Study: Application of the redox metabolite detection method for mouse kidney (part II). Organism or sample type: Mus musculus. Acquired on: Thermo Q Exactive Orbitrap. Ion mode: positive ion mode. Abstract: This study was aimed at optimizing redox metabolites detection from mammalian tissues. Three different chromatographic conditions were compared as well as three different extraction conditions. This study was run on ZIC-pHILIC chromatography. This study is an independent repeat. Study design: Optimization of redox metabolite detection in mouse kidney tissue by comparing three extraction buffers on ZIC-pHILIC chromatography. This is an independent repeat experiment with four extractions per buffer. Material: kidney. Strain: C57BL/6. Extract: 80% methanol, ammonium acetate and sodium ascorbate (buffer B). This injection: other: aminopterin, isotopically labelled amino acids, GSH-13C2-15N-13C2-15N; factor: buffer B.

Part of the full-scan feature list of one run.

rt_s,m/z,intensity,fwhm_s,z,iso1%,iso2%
182,188.055,1.6e5,16,-,-,-
182,230.102,1.5e5,18,-,-,-
182,139.112,1.5e5,46,-,-,-
183,245.149,3.2e5,21,-,-,-
183,167.107,2.3e5,22,-,-,-
183,190.050,2.0e5,18,-,-,-
183,245.095,1.7e5,16,-,-,-
183,186.149,1.5e5,71,-,-,-
183,292.165,1.5e5,19,-,-,-
183,198.076,1.4e5,28,-,-,-
183,259.201,1.4e5,16,-,-,-
183,234.043,9.9e4,10,-,-,-
185,127.112,6.8e5,24,-,-,-
185,248.185,2.1e5,22,-,-,-
185,185.117,1.2e5,15,-,-,-
185,224.065,9.9e4,16,-,-,-
186,123.050,6.6e5,16,-,-,-
186,176.055,3.8e5,16,-,-,-
186,436.342,3.3e5,181,-,-,-
186,580.360,1.4e5,15,-,-,-
186,113.107,1.1e5,95,-,-,-
188,155.081,1.1e6,16,-,-,-
188,304.211,3.7e5,21,-,-,-
188,338.180,3.1e5,22,-,-,-
188,304.300,2.2e5,52,-,-,-
188,343.136,1.7e5,19,-,-,-
188,118.086,1.7e5,22,-,-,-
188,130.050,1.7e5,28,-,-,-
188,252.089,1.5e5,15,-,-,-
188,240.159,1.5e5,19,-,-,-
188,97.991,1.4e5,67,-,-,-
188,236.185,1.3e5,24,-,-,-
188,349.124,1.3e5,9,-,-,-
188,392.287,1.3e5,144,-,-,-
188,774.542,1.2e5,7,-,-,-
188,243.097,1.1e5,16,-,-,-
189,253.191,5.2e5,19,1,24,-
189,517.429,2.9e5,169,-,-,-
189,170.118,1.9e5,25,-,-,-
189,172.152,1.7e5,22,-,-,-
189,447.347,1.6e5,172,-,-,-
189,83.060,1.3e5,7,-,-,-
189,291.064,1.2e5,16,-,-,-
189,203.128,8.7e4,7,-,-,-
191,90.055,5.3e5,16,-,-,-
191,238.020,4.1e5,15,-,-,-
191,123.048,3.2e5,18,-,-,-
191,123.064,2.2e5,12,-,-,-
191,434.196,1.7e5,28,-,-,-
191,371.137,1.5e5,15,-,-,-
191,214.091,1.4e5,151,-,-,-
191,149.041,1.3e5,12,-,-,-
191,312.120,1.2e5,22,-,-,-
191,336.122,1.0e5,15,-,-,-
192,271.590,1.0e6,21,2,36,-
192,203.139,4.8e5,25,-,-,-
192,79.041,3.0e5,13,-,-,-
192,134.045,2.7e5,10,-,-,-
192,307.222,2.3e5,19,-,-,-
192,387.078,2.1e5,24,-,-,-
192,80.049,2.0e5,13,-,-,-
192,157.061,1.9e5,13,-,-,-
192,78.034,1.4e5,7,-,-,-
192,445.241,1.4e5,13,-,-,-
192,224.077,1.3e5,13,-,-,-
192,112.076,1.3e5,19,-,-,-
192,318.227,1.3e5,30,-,-,-
192,260.149,1.2e5,37,-,-,-
192,228.087,1.2e5,16,-,-,-
192,84.508,9.0e4,15,-,-,-
194,516.426,7.2e5,175,-,-,-
194,244.154,6.2e5,18,-,-,-
194,262.164,6.0e5,16,-,-,-
194,154.050,5.2e5,15,-,-,-
194,131.016,4.5e5,16,-,-,-
194,279.101,2.2e5,181,-,-,-
194,930.847,1.2e5,130,-,-,-
194,113.060,1.1e5,59,-,-,-
194,786.656,1.0e5,21,-,-,-
194,180.110,9.2e4,21,-,-,-
195,136.039,6.1e5,13,-,-,-
195,542.174,5.8e5,32,1,27,-
195,178.053,4.2e5,15,-,-,-
195,407.269,3.4e5,192,-,-,-
195,107.070,1.8e5,12,-,-,-
195,403.135,1.4e5,15,-,-,-
195,103.955,1.4e5,152,-,-,-
195,102.037,1.3e5,12,-,-,-
195,492.405,1.3e5,43,-,-,-
195,724.528,1.3e5,9,-,-,-
195,250.128,1.2e5,9,-,-,-
195,171.101,8.7e4,12,-,-,-
197,123.020,2.3e5,10,-,-,-
197,268.201,2.2e5,18,-,-,-
197,131.090,2.0e5,13,-,-,-
197,124.097,1.7e5,13,-,-,-
197,291.118,1.6e5,18,-,-,-
197,149.042,1.4e5,6,-,-,-
197,167.093,1.3e5,12,-,-,-
197,201.087,1.1e5,19,-,-,-
198,146.081,9.8e5,15,-,-,-
198,170.092,9.7e5,15,-,-,-
198,120.066,9.5e5,15,-,-,-
198,544.457,5.3e5,164,1,48,-
198,150.058,3.7e5,13,-,-,-
198,333.334,2.7e5,150,-,-,-
198,154.097,2.7e5,15,-,-,-
198,141.102,2.0e5,13,-,-,-
198,86.060,1.6e5,16,-,-,-
198,264.107,1.4e5,19,-,-,-
198,875.788,1.1e5,22,-,-,-
198,235.169,1.1e5,64,-,-,-
198,291.137,9.6e4,13,-,-,-
198,169.133,9.1e4,37,-,-,-
200,176.037,1.0e6,16,-,-,-
200,302.196,9.3e5,19,1,18,-
200,451.265,5.8e5,18,1,27,-
200,402.131,4.7e5,28,-,-,-
200,234.097,4.3e5,24,-,-,-
200,428.189,4.2e5,16,-,-,-
200,263.102,2.9e5,18,-,-,-
200,414.095,2.7e5,21,-,-,-
200,220.137,2.5e5,16,-,-,-
200,444.163,1.7e5,18,-,-,-
200,360.129,1.5e5,15,-,-,-
200,204.123,1.4e5,28,-,-,-
200,398.100,1.4e5,22,-,-,-
200,246.097,1.3e5,15,-,-,-
200,250.087,1.2e5,22,-,-,-
200,526.179,1.2e5,15,-,-,-
200,154.086,1.1e5,10,-,-,-
200,248.175,1.0e5,12,-,-,-
200,236.998,9.9e4,10,-,-,-
200,269.149,9.9e4,28,-,-,-
200,290.196,9.2e4,30,-,-,-
201,161.092,9.2e5,18,-,-,-
201,130.065,1.6e5,18,-,-,-
201,429.374,1.1e5,15,-,-,-
201,141.091,8.1e4,147,-,-,-
201,234.133,6.7e4,12,-,-,-
203,281.149,1.5e5,38,-,-,-
203,74.098,1.5e5,25,-,-,-
203,285.200,1.2e5,133,-,-,-
204,278.149,1.0e6,16,1,14,-
204,233.149,4.1e5,33,-,-,-
204,141.066,3.5e5,13,-,-,-
204,178.123,2.4e5,109,-,-,-
204,251.090,1.8e5,15,-,-,-
204,177.106,9.5e4,15,-,-,-
204,346.222,7.4e4,15,-,-,-
206,144.065,5.9e5,24,-,-,-
206,472.175,4.5e5,19,1,24,-
206,136.062,4.4e5,22,-,-,-
206,475.138,3.0e5,21,-,-,-
206,326.207,1.7e5,37,-,-,-
206,454.067,1.6e5,34,-,-,-
206,169.086,1.4e5,27,-,-,-
206,170.045,9.9e4,16,-,-,-
206,115.050,7.6e4,12,-,-,-
207,438.092,3.6e5,37,-,-,-
207,120.044,1.2e5,18,-,-,-
207,524.234,1.1e5,18,-,-,-
207,216.086,1.1e5,24,-,-,-
208,128.953,1.5e5,52,-,-,-
208,147.076,1.3e5,21,-,-,-
208,191.121,1.2e5,16,-,-,-
208,148.097,9.8e4,21,-,-,-
208,127.075,7.1e4,21,-,-,-
208,343.088,6.9e4,9,-,-,-
208,369.351,6.5e4,13,-,-,-
210,139.050,8.4e5,16,-,-,-
210,419.111,3.1e5,37,-,-,-
210,116.071,2.6e5,18,-,-,-
210,429.112,2.2e5,21,-,-,-
210,143.107,2.0e5,37,-,-,-
210,440.089,1.6e5,36,-,-,-
210,837.618,7.4e4,13,-,-,-
210,546.353,7.0e4,10,-,-,-
211,121.040,5.5e5,18,-,-,-
211,266.138,2.4e5,18,-,-,-
211,195.076,1.7e5,16,-,-,-
211,125.096,1.6e5,40,-,-,-
211,253.118,1.2e5,44,-,-,-
211,333.147,1.2e5,13,-,-,-
211,288.180,1.2e5,39,-,-,-
211,301.094,8.8e4,15,-,-,-
213,167.074,8.9e4,19,-,-,-
214,353.160,4.7e5,12,-,-,-
214,133.049,2.4e5,16,-,-,-
214,248.123,2.1e5,19,-,-,-
214,458.130,2.0e5,12,-,-,-
214,168.087,1.2e5,10,-,-,-
214,374.228,1.1e5,21,-,-,-
214,140.082,1.1e5,15,-,-,-
214,366.193,8.7e4,7,-,-,-
214,532.385,8.1e4,13,-,-,-
214,439.096,8.1e4,13,-,-,-
214,576.411,7.9e4,9,-,-,-
214,146.027,6.9e4,12,-,-,-
216,326.125,5.8e5,12,1,12,-
216,272.060,5.0e5,15,-,-,-
216,319.138,4.7e5,25,1,22,-
216,151.061,4.1e5,36,-,-,-
216,343.130,3.6e5,13,-,-,-
216,194.084,3.2e5,117,-,-,-
216,299.095,3.1e5,15,-,-,-
216,173.042,2.4e5,15,-,-,-
216,203.066,1.9e5,18,-,-,-
216,325.129,1.5e5,10,-,-,-
216,119.034,1.2e5,12,-,-,-
216,277.015,1.1e5,12,-,-,-
216,158.027,1.0e5,9,-,-,-
216,204.069,8.6e4,15,-,-,-
216,260.149,7.9e4,7,-,-,-
217,382.207,1.7e5,37,-,-,-
217,457.134,1.2e5,10,-,-,-
217,359.131,1.1e5,28,-,-,-
217,931.850,8.8e4,31,-,-,-
217,342.134,7.7e4,10,-,-,-
219,231.134,7.9e5,22,-,-,-
219,160.133,3.2e5,21,-,-,-
219,208.081,2.9e5,18,-,-,-
219,351.169,1.6e5,22,-,-,-
219,204.032,1.5e5,18,-,-,-
219,172.169,9.0e4,31,-,-,-
219,186.089,8.0e4,13,-,-,-
219,117.091,7.3e4,44,-,-,-
220,188.055,3.9e5,16,-,-,-
220,167.081,3.7e5,19,-,-,-
220,311.163,2.7e5,150,-,-,-
220,154.061,2.5e5,18,-,-,-
220,306.111,2.3e5,19,-,-,-
220,269.116,1.0e5,12,-,-,-
220,222.097,1.0e5,27,-,-,-
220,242.113,9.8e4,15,-,-,-
220,232.083,9.3e4,22,-,-,-
220,224.059,8.7e4,24,-,-,-
220,282.221,8.5e4,24,-,-,-
220,120.056,8.2e4,43,-,-,-
222,207.074,1.1e6,18,1,9,-
222,286.103,4.1e5,16,-,-,-
222,230.987,3.9e5,16,-,-,-
222,206.085,1.9e5,24,-,-,-
222,246.961,1.8e5,18,-,-,-
222,149.071,1.7e5,15,-,-,-
222,388.233,1.4e5,31,-,-,-
222,243.133,9.0e4,13,-,-,-
222,162.022,8.8e4,41,-,-,-
222,372.310,7.6e4,12,-,-,-
223,267.137,3.3e5,19,-,-,-
223,265.121,2.5e5,30,-,-,-
223,187.071,1.3e5,27,-,-,-
223,254.186,9.3e4,21,-,-,-
223,221.096,9.2e4,30,-,-,-
225,142.086,6.9e5,18,-,-,-
225,222.079,5.4e5,21,-,-,-
225,232.118,1.8e5,24,-,-,-
225,174.076,1.3e5,40,-,-,-
225,252.078,1.2e5,24,-,-,-
225,357.213,9.5e4,30,-,-,-
225,144.102,9.1e4,25,-,-,-
225,206.117,8.5e4,12,-,-,-
225,86.060,7.1e4,9,-,-,-
225,192.138,6.7e4,18,-,-,-
226,377.145,5.9e5,19,1,17,-
226,241.105,1.6e5,22,-,-,-
226,127.086,1.3e5,19,-,-,-
226,181.053,1.3e5,16,-,-,-
226,416.373,1.1e5,124,-,-,-
226,226.111,1.1e5,12,-,-,-
226,171.185,9.3e4,36,-,-,-
226,354.176,7.7e4,10,-,-,-
228,730.167,2.1e5,37,-,-,-
228,255.134,1.7e5,21,-,-,-
228,170.081,1.3e5,33,-,-,-
228,95.060,1.2e5,15,-,-,-
228,250.026,1.1e5,13,-,-,-
228,180.110,8.9e4,16,-,-,-
228,815.696,8.4e4,21,-,-,-
228,399.127,7.6e4,12,-,-,-
228,438.379,7.3e4,28,-,-,-
228,114.055,7.2e4,7,-,-,-
228,262.092,7.0e4,27,-,-,-
228,222.043,6.8e4,16,-,-,-
228,706.586,6.6e4,9,-,-,-
229,231.080,5.5e5,40,-,-,-
229,134.060,2.6e5,18,-,-,-
229,233.151,2.3e5,16,-,-,-
229,269.160,1.9e5,25,-,-,-
229,306.202,1.8e5,22,-,-,-
229,332.206,1.8e5,30,-,-,-
229,318.227,1.6e5,28,-,-,-
229,285.093,1.3e5,24,-,-,-
229,168.065,1.1e5,16,-,-,-
229,440.140,9.1e4,18,-,-,-
229,532.385,8.4e4,21,-,-,-
229,132.102,8.2e4,25,-,-,-
229,250.086,6.7e4,15,-,-,-
229,250.128,6.6e4,15,-,-,-
231,232.145,3.7e5,19,-,-,-
231,232.142,3.3e5,22,-,-,-
231,904.831,1.8e5,114,1,71,-
231,310.164,1.8e5,21,-,-,-
231,850.785,1.8e5,98,-,-,-
231,319.197,1.4e5,21,-,-,-
231,488.358,7.2e4,50,-,-,-
231,358.980,6.7e4,25,-,-,-
232,240.102,9.0e5,18,-,-,-
232,128.070,2.6e5,27,-,-,-
232,151.116,2.4e5,18,-,-,-
232,274.139,1.7e5,24,-,-,-
232,85.028,1.4e5,22,-,-,-
232,449.367,8.4e4,40,-,-,-
232,71.049,7.1e4,10,-,-,-
234,283.103,3.6e5,19,-,-,-
234,312.130,2.4e5,21,-,-,-
234,572.489,2.1e5,155,-,-,-
234,241.093,1.1e5,15,-,-,-
234,127.050,1.0e5,16,-,-,-
234,371.315,9.3e4,44,-,-,-
234,822.753,7.6e4,42,-,-,-
234,314.196,7.0e4,12,-,-,-
235,261.144,4.8e5,25,-,-,-
235,488.395,3.3e5,161,-,-,-
235,272.069,2.7e5,22,-,-,-
235,431.097,1.7e5,24,-,-,-
235,461.254,1.3e5,22,-,-,-
235,144.138,9.7e4,141,-,-,-
235,262.165,8.0e4,22,-,-,-
235,78.174,7.1e4,21,-,-,-
237,118.123,3.4e5,19,-,-,-
237,464.373,2.7e5,179,1,31,-
237,158.081,2.6e5,28,-,-,-
237,275.160,1.3e5,47,-,-,-
237,348.238,1.3e5,19,-,-,-
237,173.081,9.5e4,16,-,-,-
237,88.064,7.3e4,13,-,-,-
238,274.974,1.5e5,19,-,-,-
238,235.165,1.4e5,28,-,-,-
238,340.267,8.8e4,31,-,-,-
238,243.097,8.7e4,18,-,-,-
238,211.105,8.3e4,12,-,-,-
238,158.117,8.3e4,33,-,-,-
238,364.136,7.8e4,27,-,-,-
238,115.095,7.5e4,16,-,-,-
240,150.076,1.1e5,28,-,-,-
240,135.080,1.0e5,44,-,-,-
240,162.099,9.0e4,36,-,-,-
240,248.113,8.1e4,27,-,-,-
240,298.097,6.8e4,13,-,-,-
241,219.134,5.2e5,42,-,-,-
241,253.093,2.9e5,16,-,-,-
241,174.022,2.8e5,25,-,-,-
241,194.052,1.6e5,22,-,-,-
241,117.102,8.8e4,105,-,-,-
241,573.492,8.6e4,62,-,-,-
241,169.133,8.4e4,7,-,-,-
241,785.652,8.0e4,16,-,-,-
241,875.787,7.8e4,10,-,-,-
241,155.118,7.1e4,37,-,-,-
241,127.075,7.0e4,16,-,-,-
243,189.123,1.1e6,28,1,10,-
243,113.034,3.7e5,16,-,-,-
243,234.133,3.7e5,25,-,-,-
243,213.030,3.6e5,22,-,-,-
243,148.982,3.0e5,24,-,-,-
243,876.801,2.4e5,82,-,-,-
243,212.089,2.2e5,19,-,-,-
243,902.816,2.2e5,135,-,-,-
243,268.123,1.7e5,18,-,-,-
243,164.956,1.5e5,24,-,-,-
243,192.047,1.4e5,21,-,-,-
243,256.118,1.4e5,27,-,-,-
243,349.208,1.2e5,19,-,-,-
243,489.398,1.1e5,147,-,-,-
243,252.159,1.1e5,47,-,-,-
243,900.800,9.9e4,64,-,-,-
243,227.102,9.0e4,19,-,-,-
243,159.149,8.6e4,74,-,-,-
243,526.249,8.5e4,22,-,-,-
243,153.058,8.2e4,15,-,-,-
243,244.190,7.5e4,15,-,-,-
243,354.285,7.4e4,71,-,-,-
244,229.004,2.3e5,19,-,-,-
244,235.012,1.9e5,22,-,-,-
244,297.058,1.5e5,139,-,-,-
244,340.394,1.5e5,144,-,-,-
244,192.045,9.8e4,22,-,-,-
244,317.207,9.1e4,18,-,-,-
244,198.112,8.0e4,77,-,-,-
244,476.394,7.3e4,30,-,-,-
244,764.522,7.1e4,16,-,-,-
244,283.139,7.1e4,13,-,-,-
244,684.203,6.9e4,18,-,-,-
246,115.075,1.0e5,37,-,-,-
246,76.039,7.1e4,19,-,-,-
247,268.092,6.8e5,19,-,-,-
247,260.160,5.2e5,37,1,14,-
247,191.045,3.0e5,22,-,-,-
247,235.913,1.2e5,110,-,-,-
